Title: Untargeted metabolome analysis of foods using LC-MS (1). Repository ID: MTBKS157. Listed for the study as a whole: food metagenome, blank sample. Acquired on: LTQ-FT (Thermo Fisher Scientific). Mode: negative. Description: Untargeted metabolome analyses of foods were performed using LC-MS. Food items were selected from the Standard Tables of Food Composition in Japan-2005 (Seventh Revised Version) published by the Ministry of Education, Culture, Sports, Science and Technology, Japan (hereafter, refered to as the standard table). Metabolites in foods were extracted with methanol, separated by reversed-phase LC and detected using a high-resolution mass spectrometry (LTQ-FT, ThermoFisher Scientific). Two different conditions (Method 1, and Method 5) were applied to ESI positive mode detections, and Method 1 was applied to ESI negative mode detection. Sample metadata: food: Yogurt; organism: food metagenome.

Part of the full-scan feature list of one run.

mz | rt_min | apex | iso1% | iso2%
1093.540 | 36.63 | 6.6e3 | 66 | -
754.304 | 36.66 | 3.1e4 | 29 | -
781.351 | 36.66 | 2.2e4 | 86 | -
775.385 | 36.66 | 1.0e4 | - | -
1323.575 | 36.66 | 1.0e4 | 102 | -
995.432 | 36.66 | 7.3e3 | 74 | -
991.469 | 36.69 | 1.4e4 | 60 | -
252.088 | 36.69 | 1.1e4 | - | -
740.364 | 36.69 | 6.1e3 | - | -
995.387 | 36.69 | 6.0e3 | 48 | -
1049.425 | 36.72 | 4.1e4 | 42 | 19
613.818 | 36.72 | 2.3e4 | - | -
1033.459 | 36.72 | 1.8e4 | 47 | 19
552.438 | 36.72 | 1.5e4 | - | -
424.951 | 36.72 | 1.2e4 | - | -
199.107 | 36.72 | 1.1e4 | - | -
986.459 | 36.72 | 1.0e4 | 50 | -
1019.466 | 36.72 | 9.2e3 | 37 | -
1093.484 | 36.72 | 8.6e3 | 44 | -
1343.901 | 36.72 | 7.9e3 | - | -
1348.940 | 36.72 | 7.8e3 | - | -
940.455 | 36.72 | 7.1e3 | - | -
980.437 | 36.72 | 6.8e3 | - | -
458.262 | 36.72 | 6.7e3 | - | -
563.838 | 36.76 | 1.4e4 | - | -
1017.488 | 36.76 | 1.4e4 | 61 | -
982.415 | 36.76 | 1.1e4 | 44 | -
966.441 | 36.76 | 8.3e3 | - | -
1048.417 | 36.76 | 7.9e3 | - | -
460.355 | 36.76 | 7.8e3 | - | -
424.932 | 36.76 | 7.7e3 | - | -
1354.017 | 36.76 | 7.5e3 | - | -
518.840 | 36.76 | 7.0e3 | 49 | -
995.374 | 36.76 | 6.8e3 | 48 | 109
998.377 | 36.79 | 2.2e4 | 43 | -
926.332 | 36.79 | 1.9e4 | 33 | -
552.424 | 36.79 | 1.2e4 | - | -
424.940 | 36.79 | 1.1e4 | - | -
1092.619 | 36.79 | 1.1e4 | 47 | -
1442.756 | 36.79 | 1.0e4 | - | -
394.587 | 36.79 | 9.8e3 | - | -
188.897 | 36.79 | 9.0e3 | - | -
1419.251 | 36.79 | 7.5e3 | - | -
502.205 | 36.79 | 7.2e3 | - | -
945.489 | 36.79 | 7.2e3 | - | -
968.417 | 36.79 | 7.1e3 | 73 | -
613.789 | 36.82 | 1.9e4 | - | -
1127.651 | 36.82 | 1.5e4 | - | -
552.411 | 36.82 | 1.1e4 | - | -
424.936 | 36.82 | 1.1e4 | - | -
944.502 | 36.82 | 8.1e3 | 77 | -
1263.284 | 36.82 | 7.5e3 | - | -
920.675 | 36.82 | 7.4e3 | - | -
1104.805 | 36.82 | 7.3e3 | - | -
1039.522 | 36.85 | 4.0e4 | 54 | 16
652.316 | 36.85 | 3.8e4 | 44 | -
696.825 | 36.85 | 3.8e4 | 89 | -
589.299 | 36.85 | 1.8e4 | 24 | -
613.807 | 36.85 | 1.4e4 | - | -
394.582 | 36.85 | 1.1e4 | - | -
1120.559 | 36.85 | 1.1e4 | 159 | -
1261.945 | 36.85 | 8.4e3 | 122 | -
460.346 | 36.85 | 7.1e3 | - | -
480.708 | 36.85 | 6.6e3 | - | -
977.443 | 36.85 | 6.4e3 | - | -
625.297 | 36.89 | 4.0e4 | 25 | 29
501.268 | 36.89 | 3.7e4 | 21 | -
690.514 | 36.89 | 1.9e4 | - | -
789.153 | 36.89 | 1.5e4 | - | -
552.416 | 36.89 | 1.2e4 | - | -
1262.948 | 36.89 | 1.1e4 | - | -
117.866 | 36.89 | 1.1e4 | - | -
1441.753 | 36.89 | 6.8e3 | - | -
894.507 | 36.92 | 3.1e4 | 40 | 10
834.449 | 36.92 | 2.1e4 | 31 | -
666.852 | 36.92 | 1.5e4 | - | -
865.423 | 36.92 | 1.3e4 | 51 | -
1323.696 | 36.92 | 1.2e4 | 68 | -
689.855 | 36.92 | 1.1e4 | 89 | -
589.292 | 36.92 | 9.1e3 | 47 | -
552.437 | 36.92 | 9.1e3 | - | -
1224.616 | 36.92 | 8.6e3 | - | -
1471.399 | 36.92 | 7.8e3 | 147 | -
1262.613 | 36.95 | 1.2e4 | 30 | -
684.840 | 36.95 | 7.6e3 | 89 | -
741.853 | 36.95 | 7.6e3 | 84 | -
1335.624 | 36.95 | 7.0e3 | - | -
424.945 | 36.95 | 6.3e3 | - | -
1011.939 | 36.98 | 2.8e4 | 121 | -
1018.004 | 36.98 | 2.4e4 | 97 | -
789.165 | 36.98 | 9.6e3 | - | -
1037.505 | 37.02 | 1.2e4 | 112 | -
1256.072 | 37.02 | 9.1e3 | 119 | -
644.362 | 37.05 | 3.8e4 | 29 | -
864.861 | 37.05 | 1.2e4 | 83 | -
479.718 | 37.05 | 6.3e3 | - | -
1059.922 | 37.05 | 6.2e3 | 112 | -
672.303 | 37.08 | 2.4e4 | 31 | -
1221.594 | 37.08 | 1.4e4 | 55 | -
853.397 | 37.08 | 1.3e4 | 89 | -
655.378 | 37.11 | 2.9e4 | 53 | -
684.357 | 37.14 | 2.9e4 | 36 | -
1311.767 | 37.14 | 2.2e4 | 78 | 22
761.277 | 37.14 | 1.8e4 | 37 | -
929.382 | 37.14 | 1.6e4 | 88 | -
855.897 | 37.14 | 1.6e4 | 97 | -
789.174 | 37.14 | 7.5e3 | - | -
1185.080 | 37.18 | 1.0e4 | 162 | -
1376.179 | 37.18 | 9.9e3 | 144 | -
726.862 | 37.18 | 8.2e3 | 120 | -
1139.584 | 37.18 | 6.1e3 | 122 | -
603.300 | 37.22 | 1.1e4 | 36 | -
1444.696 | 37.22 | 6.3e3 | 95 | -
908.345 | 37.26 | 1.4e4 | 38 | 14
836.345 | 37.26 | 1.3e4 | 31 | -
956.934 | 37.26 | 1.2e4 | 107 | -
876.409 | 37.26 | 5.9e3 | 38 | -
1276.708 | 37.30 | 2.2e4 | 58 | 21
767.314 | 37.30 | 1.7e4 | 34 | -
637.848 | 37.30 | 1.4e4 | 59 | -
1448.759 | 37.30 | 6.6e3 | 69 | -
660.357 | 37.34 | 2.9e4 | 25 | -
467.241 | 37.34 | 1.6e4 | 28 | -
824.443 | 37.34 | 8.8e3 | 42 | -
873.410 | 37.34 | 8.6e3 | 45 | -
613.785 | 37.34 | 7.4e3 | - | -
789.150 | 37.34 | 6.4e3 | - | -
723.873 | 37.34 | 6.1e3 | - | -
915.940 | 37.38 | 1.6e4 | 89 | -
1137.532 | 37.38 | 9.7e3 | 118 | -
663.807 | 37.38 | 8.5e3 | 67 | -
785.405 | 37.42 | 2.6e4 | 32 | -
1269.563 | 37.42 | 8.4e3 | 62 | -
841.442 | 37.42 | 5.9e3 | - | -
1345.147 | 37.45 | 2.1e4 | 158 | -
1017.475 | 37.45 | 1.7e4 | - | -
1145.026 | 37.45 | 7.4e3 | 87 | -
1105.601 | 37.49 | 1.3e4 | 69 | 26
1109.589 | 37.49 | 1.0e4 | 138 | -
1086.588 | 37.49 | 9.5e3 | 105 | -
1120.974 | 37.52 | 7.7e3 | 159 | -
1160.607 | 37.56 | 2.7e4 | 65 | 19
686.337 | 37.56 | 2.0e4 | 29 | -
1145.526 | 37.56 | 9.2e3 | - | -
552.427 | 37.59 | 7.4e3 | - | -
891.422 | 37.59 | 7.3e3 | 35 | -
1195.618 | 37.63 | 7.2e3 | 152 | -
1381.008 | 37.63 | 6.7e3 | - | -
424.946 | 37.63 | 6.6e3 | - | -
798.852 | 37.66 | 1.8e4 | 94 | -
1481.644 | 37.66 | 1.6e4 | 69 | 26
799.842 | 37.66 | 1.3e4 | 110 | -
613.800 | 37.66 | 1.2e4 | - | -
394.591 | 37.66 | 6.7e3 | - | -
1180.606 | 37.69 | 2.4e4 | 59 | -
437.204 | 37.69 | 1.3e4 | 25 | -
843.338 | 37.69 | 1.3e4 | 37 | 14
613.320 | 37.69 | 7.3e3 | 38 | -
771.824 | 37.69 | 6.8e3 | 92 | -
775.420 | 37.69 | 6.7e3 | 34 | -
811.363 | 37.73 | 1.2e4 | 40 | -
1028.480 | 37.73 | 8.8e3 | 47 | 70
1383.621 | 37.73 | 6.4e3 | 89 | -
996.487 | 37.76 | 1.3e4 | 51 | -
718.304 | 37.76 | 9.2e3 | 54 | -
1196.956 | 37.76 | 6.1e3 | - | -
1168.567 | 37.79 | 2.6e4 | 62 | 26
613.808 | 37.79 | 1.1e4 | - | -
1204.572 | 37.79 | 8.9e3 | 60 | -
789.178 | 37.79 | 8.1e3 | - | -
531.724 | 37.83 | 1.9e4 | - | -
613.816 | 37.83 | 1.1e4 | - | -
601.782 | 37.83 | 1.1e4 | 71 | -
596.284 | 37.83 | 1.0e4 | - | -
785.405 | 37.83 | 8.3e3 | - | -
1458.712 | 37.83 | 6.5e3 | 150 | -
710.320 | 37.83 | 6.3e3 | 85 | -
650.388 | 37.87 | 2.6e4 | 37 | -
1168.130 | 37.87 | 2.4e4 | 168 | -
1139.560 | 37.87 | 1.0e4 | 52 | -
1050.535 | 37.91 | 1.5e4 | 41 | -
952.525 | 37.91 | 1.4e4 | 60 | 17
690.554 | 37.91 | 1.4e4 | - | -
1255.639 | 37.91 | 1.1e4 | 58 | -
1008.507 | 37.91 | 1.1e4 | 106 | -
552.444 | 37.91 | 8.6e3 | - | -
1368.732 | 37.94 | 1.8e4 | 82 | 26
688.371 | 37.94 | 1.7e4 | - | -
1138.122 | 37.94 | 1.3e4 | 132 | -
789.191 | 37.94 | 9.4e3 | - | -
1052.483 | 37.94 | 9.1e3 | 46 | -
1458.379 | 37.94 | 7.8e3 | 83 | -
1040.574 | 37.94 | 7.3e3 | 38 | -
1381.051 | 37.94 | 6.6e3 | - | -
1098.489 | 37.94 | 6.6e3 | 51 | -
1082.525 | 37.94 | 6.2e3 | - | -
1193.564 | 37.98 | 3.2e4 | 66 | 20
1225.283 | 37.98 | 2.4e4 | 258 | -
1025.077 | 37.98 | 1.8e4 | 83 | -
548.295 | 37.98 | 1.4e4 | - | -
